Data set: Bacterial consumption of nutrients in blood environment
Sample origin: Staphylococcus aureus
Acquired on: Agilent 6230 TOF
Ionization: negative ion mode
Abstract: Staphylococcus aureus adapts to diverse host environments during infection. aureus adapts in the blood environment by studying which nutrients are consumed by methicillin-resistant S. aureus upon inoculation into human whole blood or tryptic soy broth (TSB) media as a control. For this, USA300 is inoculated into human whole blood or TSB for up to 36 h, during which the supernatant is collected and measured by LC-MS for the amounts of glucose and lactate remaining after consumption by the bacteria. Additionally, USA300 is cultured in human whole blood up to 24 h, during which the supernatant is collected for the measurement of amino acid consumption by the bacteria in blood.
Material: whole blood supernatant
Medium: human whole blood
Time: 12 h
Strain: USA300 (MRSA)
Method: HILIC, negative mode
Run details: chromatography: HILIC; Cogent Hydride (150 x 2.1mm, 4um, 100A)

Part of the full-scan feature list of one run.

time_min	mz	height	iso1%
13.46	232.932	1.5e4	-
13.46	196.950	1.0e4	-
13.46	340.923	9.3e3	-
13.48	194.961	1.9e4	-
13.48	416.901	7.2e3	-
13.50	90.134	1.6e4	-
13.50	216.947	8.5e3	-
13.51	234.914	5.9e3	-
13.53	1035.788	8.4e3	-
13.53	235.032	6.5e3	-
13.53	1023.574	6.0e3	-
13.53	436.873	5.9e3	-
13.55	250.953	1.1e4	-
13.56	316.934	1.4e4	-
13.56	135.971	1.2e4	-
13.56	220.957	1.1e4	-
13.56	474.857	6.7e3	-
13.56	318.917	6.1e3	-
13.58	175.970	7.1e3	-
13.58	416.901	6.7e3	-
13.60	211.968	1.2e4	-
13.61	292.933	5.8e3	-
13.65	224.944	6.2e3	-
13.66	368.899	7.5e3	-
13.68	206.964	7.2e3	-
13.68	326.909	6.8e3	-
13.70	137.005	9.5e3	-
13.70	438.877	6.0e3	-
13.71	281.005	9.1e3	-
13.71	362.908	7.3e3	-
13.71	112.040	6.5e3	-
13.76	1038.005	8.7e3	-
13.78	283.005	1.7e4	-
13.78	316.935	1.3e4	-
13.78	362.912	7.2e3	-
13.78	206.967	6.2e3	-
13.81	250.955	9.7e3	-
13.81	198.966	8.7e3	-
13.81	368.893	7.5e3	-
13.81	258.929	6.7e3	-
13.83	186.970	5.8e3	-
13.85	306.929	9.2e3	-
13.85	206.964	6.3e3	-
13.85	234.917	6.0e3	-
13.85	294.888	5.9e3	-
13.85	186.923	5.8e3	-
13.88	1022.586	8.9e3	-
13.88	656.868	7.3e3	-
13.90	350.923	6.4e3	-
13.90	398.894	6.1e3	-
13.91	192.970	2.1e4	-
13.91	137.002	8.8e3	-
13.93	482.866	7.6e3	-
13.93	175.966	7.2e3	-
13.96	194.958	2.0e4	-
13.96	362.906	6.4e3	-
14.00	250.954	9.9e3	-
14.00	514.869	5.8e3	-
14.01	368.896	9.2e3	-
14.01	63.986	8.2e3	-
14.01	544.836	6.7e3	-
14.01	508.864	6.7e3	-
14.01	528.846	6.2e3	-
14.01	273.951	6.1e3	-
14.01	111.000	6.0e3	-
14.03	157.008	1.7e4	-
14.03	171.064	7.5e3	-
14.03	181.975	6.4e3	-
14.05	111.860	1.3e4	-
14.08	178.842	6.1e3	-
14.08	460.873	6.0e3	-
14.10	186.970	8.1e3	-
14.13	234.913	7.1e3	-
14.15	198.964	9.1e3	-
14.15	376.902	6.2e3	-
14.16	250.957	8.2e3	-
14.16	472.846	6.0e3	-
14.18	232.926	1.7e4	-
14.18	196.949	1.0e4	-
14.20	398.894	6.2e3	-
14.20	240.939	5.9e3	-
14.21	137.005	1.0e4	-
14.21	306.928	1.0e4	-
14.21	250.955	8.0e3	-
14.23	324.918	6.0e3	-
14.24	368.895	8.2e3	-
14.24	434.875	6.4e3	-
14.29	220.958	1.1e4	-
14.29	364.913	6.9e3	-
14.29	524.838	6.0e3	-
14.33	308.924	6.7e3	-
14.33	217.020	6.6e3	-
14.34	258.925	7.5e3	-
14.34	331.919	6.1e3	-
14.36	388.884	7.3e3	-
14.36	294.890	6.7e3	-
14.36	514.873	6.5e3	-
14.38	194.963	1.9e4	-
14.38	1021.653	1.3e4	-
14.38	281.006	7.9e3	-
14.38	294.947	6.5e3	-
14.39	90.133	1.6e4	-
14.39	416.904	7.0e3	-
14.39	156.963	5.9e3	-
14.41	262.928	6.4e3	-
14.43	466.873	6.1e3	-
14.44	194.956	2.0e4	-
14.44	398.899	6.4e3	-
14.46	220.955	9.6e3	-
14.48	322.913	5.9e3	-
14.49	178.952	1.5e4	-
14.49	216.937	8.9e3	-
14.49	240.936	6.5e3	-
14.51	340.920	7.4e3	-
14.51	446.889	7.3e3	-
14.53	175.964	7.4e3	-
14.53	266.937	6.3e3	-
14.54	235.033	8.0e3	-
14.54	544.838	6.3e3	-
14.54	514.860	6.1e3	-
14.56	410.892	8.3e3	-
14.56	550.846	6.8e3	-
14.58	400.895	6.4e3	-
14.58	116.928	6.3e3	-
14.58	181.975	6.0e3	-
14.59	198.967	8.4e3	-
14.59	258.925	6.4e3	-
14.59	544.831	6.1e3	-
14.61	324.917	5.9e3	-
14.63	222.949	8.2e3	-
14.63	294.948	7.4e3	-
14.63	338.903	5.9e3	-
14.68	416.898	6.1e3	-
14.69	250.961	9.7e3	-
14.69	1022.579	9.4e3	-
14.69	368.894	8.3e3	-
14.69	262.927	6.9e3	-
14.69	308.927	6.4e3	-
14.71	194.961	2.0e4	-
14.71	90.130	1.6e4	-
14.71	159.979	9.8e3	-
14.73	1037.996	8.9e3	-
14.73	656.873	7.5e3	-
14.73	362.876	7.3e3	-
14.74	364.920	8.3e3	-
14.74	186.968	8.1e3	-
14.74	532.827	6.0e3	-
14.76	416.901	6.7e3	-
14.76	1023.569	6.3e3	-
14.78	340.924	7.0e3	-
14.78	398.898	6.5e3	-
14.78	217.017	6.0e3	-
14.79	424.897	6.2e3	-
14.81	175.967	7.7e3	-
14.84	290.937	9.8e3	-
14.84	446.885	6.8e3	-
14.84	258.921	6.3e3	-
14.84	466.865	5.9e3	-
14.86	216.021	8.2e3	-
14.89	194.957	1.9e4	-
14.91	302.911	8.0e3	-
14.93	196.949	8.5e3	-
14.93	456.860	5.9e3	-
14.94	446.890	6.7e3	-
14.94	284.935	5.9e3	-
14.96	137.002	9.2e3	-
14.96	250.960	8.6e3	-
14.96	388.884	6.9e3	-
14.96	524.841	6.8e3	-
14.99	436.876	6.1e3	-
15.01	168.979	6.3e3	-
15.01	400.904	6.3e3	-
15.01	258.925	6.0e3	-
15.03	1037.981	9.8e3	-
15.03	1023.570	6.3e3	-
15.04	192.969	1.8e4	-
15.04	392.894	6.8e3	-
15.06	550.848	6.6e3	-
15.06	656.870	6.5e3	-
15.06	466.874	6.3e3	-
15.06	178.843	6.0e3	-
15.09	656.880	8.6e3	-
15.09	281.006	7.8e3	-
15.11	324.917	6.2e3	-
15.11	570.834	5.8e3	-
15.14	194.959	1.9e4	-
15.14	90.134	1.6e4	-
15.14	217.018	6.0e3	-
15.16	98.967	9.6e3	-
15.16	498.843	6.1e3	-
15.18	364.924	8.8e3	-
15.18	324.921	6.5e3	-
15.21	364.918	8.6e3	-
15.21	370.895	6.7e3	-
15.21	135.970	6.5e3	-
15.21	398.897	6.0e3	-
15.23	514.869	6.0e3	-
15.24	452.862	6.3e3	-
15.24	150.946	6.0e3	-
15.24	186.921	5.8e3	-
15.26	400.899	6.4e3	-
15.28	302.908	7.2e3	-
15.31	340.921	6.7e3	-
15.31	392.897	6.3e3	-
15.33	269.130	5.8e3	-
15.34	250.959	8.6e3	-
15.41	456.860	6.8e3	-
15.41	76.958	6.5e3	-
15.49	235.033	6.6e3	-
15.51	400.903	7.2e3	-
15.51	524.836	6.3e3	-
15.53	250.963	9.5e3	-
15.54	1022.575	8.8e3	-
15.54	508.860	6.9e3	-
15.58	456.858	6.6e3	-
15.58	544.838	6.4e3	-
15.59	186.971	8.4e3	-
15.59	240.938	6.6e3	-
15.59	560.819	6.3e3	-
15.61	318.919	6.1e3	-
15.63	175.965	9.4e3	-
15.63	190.931	8.6e3	-
15.63	476.856	7.7e3	-
15.63	566.826	5.9e3	-
15.64	414.883	1.1e4	-
15.64	440.883	1.0e4	-
15.64	482.868	8.1e3	-
15.64	312.914	6.8e3	-
15.64	550.843	6.0e3	-
15.64	490.846	5.8e3	-
15.66	290.937	1.1e4	-
15.66	434.870	7.2e3	-
15.66	284.936	6.8e3	-
15.68	356.916	1.1e4	-
15.68	308.923	7.5e3	-
15.68	324.918	7.0e3	-
15.68	468.856	6.6e3	-
15.68	281.937	6.2e3	-
15.69	294.890	8.8e3	-
15.69	544.835	6.9e3	-
15.69	474.862	6.8e3	-
15.69	502.851	6.7e3	-
15.69	400.892	6.7e3	-
15.69	528.842	5.8e3	-
15.71	306.927	1.0e4	-
15.73	1038.007	8.6e3	-
15.73	482.862	6.8e3	-
15.74	388.885	9.9e3	-
15.74	398.900	7.5e3	-
15.74	193.939	7.2e3	-
15.74	460.870	7.1e3	-
15.74	424.887	6.0e3	-
15.78	131.959	6.5e3	-
15.78	452.862	6.1e3	-
15.79	209.966	1.7e4	-
15.79	212.961	1.1e4	-
15.79	326.904	6.4e3	-
15.81	308.923	8.5e3	-
15.81	374.905	7.7e3	-
15.81	312.913	6.1e3	-
15.83	240.935	9.1e3	-
15.86	128.968	1.5e4	-
15.88	346.904	9.5e3	-
15.91	209.962	1.7e4	-
15.91	90.137	1.5e4	-
15.91	206.960	6.6e3	-
15.91	252.940	6.3e3	-
15.93	400.897	6.3e3	-
15.94	290.933	9.4e3	-
15.94	428.896	8.3e3	-
15.96	175.967	7.4e3	-
15.96	352.916	6.4e3	-
15.98	90.133	1.5e4	-
15.98	462.855	6.4e3	-
15.99	1038.006	9.5e3	-
16.01	137.007	8.0e3	-
16.01	498.838	6.1e3	-
16.03	338.901	7.2e3	-
16.03	444.875	6.6e3	-
16.06	206.959	7.3e3	-
16.06	436.875	6.4e3	-
16.06	484.867	6.4e3	-
16.06	482.865	6.3e3	-
16.08	216.021	8.0e3	-
16.08	460.867	7.7e3	-
16.08	326.906	6.9e3	-
16.08	252.941	6.9e3	-
16.08	524.836	6.0e3	-
16.09	205.960	8.0e3	-
16.09	308.919	7.1e3	-
16.09	312.906	7.1e3	-
16.11	198.964	1.0e4	-
16.11	203.965	8.4e3	-
16.11	322.919	7.5e3	-
16.13	374.907	8.0e3	-
16.13	464.845	7.5e3	-
16.13	398.900	7.5e3	-
16.14	448.861	5.9e3	-
16.16	196.953	1.1e4	-
16.16	1038.018	8.5e3	-
16.16	500.853	6.3e3	-
16.19	262.927	9.0e3	-
16.19	452.856	6.9e3	-
16.19	456.864	6.6e3	-
16.21	472.884	8.5e3	-
16.21	482.856	6.5e3	-
16.23	376.905	8.6e3	-
16.23	524.833	7.6e3	-
16.23	436.877	7.0e3	-
16.24	308.923	8.1e3	-
16.24	446.876	6.0e3	-
16.24	544.835	5.9e3	-
16.26	111.857	1.2e4	-
16.28	196.950	9.8e3	-
16.28	443.900	5.9e3	-
16.29	432.869	6.6e3	-
16.31	98.966	1.0e4	-
16.31	211.963	1.0e4	-
16.31	474.866	6.5e3	-
16.31	294.947	6.2e3	-
16.31	318.924	6.2e3	-
16.33	358.988	1.1e4	-
16.33	444.885	7.2e3	-
16.33	524.824	6.3e3	-
16.33	214.025	6.1e3	-
16.34	206.957	6.8e3	-
16.34	312.906	6.4e3	-
16.36	90.136	1.6e4	-
16.36	252.941	7.2e3	-
16.36	456.864	6.6e3	-
16.36	116.927	6.2e3	-
16.38	366.920	1.9e4	-
16.38	432.868	7.1e3	-
16.38	514.845	6.0e3	-
16.39	340.916	6.3e3	-
16.39	534.853	5.9e3	-
16.41	356.912	8.3e3	-
16.41	190.934	7.3e3	-
16.41	252.937	6.8e3	-
16.43	354.917	7.9e3	-
16.43	352.919	6.6e3	-
16.43	195.937	6.4e3	-
16.43	464.846	6.2e3	-
16.44	1038.007	7.3e3	-
16.44	484.873	6.3e3	-
16.46	436.870	6.6e3	-
16.46	326.907	6.3e3	-
16.46	456.870	6.0e3	-
16.48	482.862	7.1e3	-
16.48	407.900	6.6e3	-
16.48	452.856	6.4e3	-
16.48	528.839	6.0e3	-
16.49	1021.644	1.2e4	-
16.49	240.931	1.0e4	-
16.49	444.889	7.5e3	-
16.53	284.943	8.4e3	-
16.53	462.853	6.5e3	-
16.54	390.904	1.4e4	-
16.54	281.005	1.1e4	-
16.54	289.942	9.5e3	-
16.54	438.878	9.3e3	-
16.54	262.926	8.9e3	-
16.54	474.872	7.0e3	-
16.54	424.887	6.4e3	-
16.54	470.860	6.2e3	-
16.56	155.006	3.2e4	-
16.56	206.958	7.0e3	-
16.58	444.879	7.1e3	-
16.58	528.846	6.2e3	-
16.59	472.889	1.0e4	-
16.59	454.857	6.7e3	-
16.61	212.958	1.1e4	-
16.63	362.935	8.3e3	-
16.63	231.957	7.7e3	-
16.64	346.908	1.1e4	-
16.64	290.936	1.0e4	-
16.64	290.997	6.5e3	-
16.66	656.875	8.8e3	-
16.66	175.964	7.4e3	-
16.68	90.134	1.5e4	-
16.69	490.865	6.9e3	-
16.69	468.868	5.9e3	-
16.71	444.889	8.2e3	-
16.71	522.828	7.0e3	-
16.71	432.871	6.4e3	-
16.73	150.947	6.7e3	-
16.74	452.864	5.9e3	-
16.76	283.003	9.5e3	-
16.76	466.873	7.5e3	-
16.76	276.923	7.1e3	-
16.76	448.855	6.0e3	-
16.79	352.913	7.3e3	-
16.81	313.929	8.2e3	-
16.83	209.957	1.8e4	-
16.83	206.962	7.0e3	-
16.83	236.946	6.9e3	-
16.83	400.897	6.2e3	-
16.83	482.856	5.9e3	-
16.83	116.956	5.9e3	-
16.84	362.882	1.5e4	-
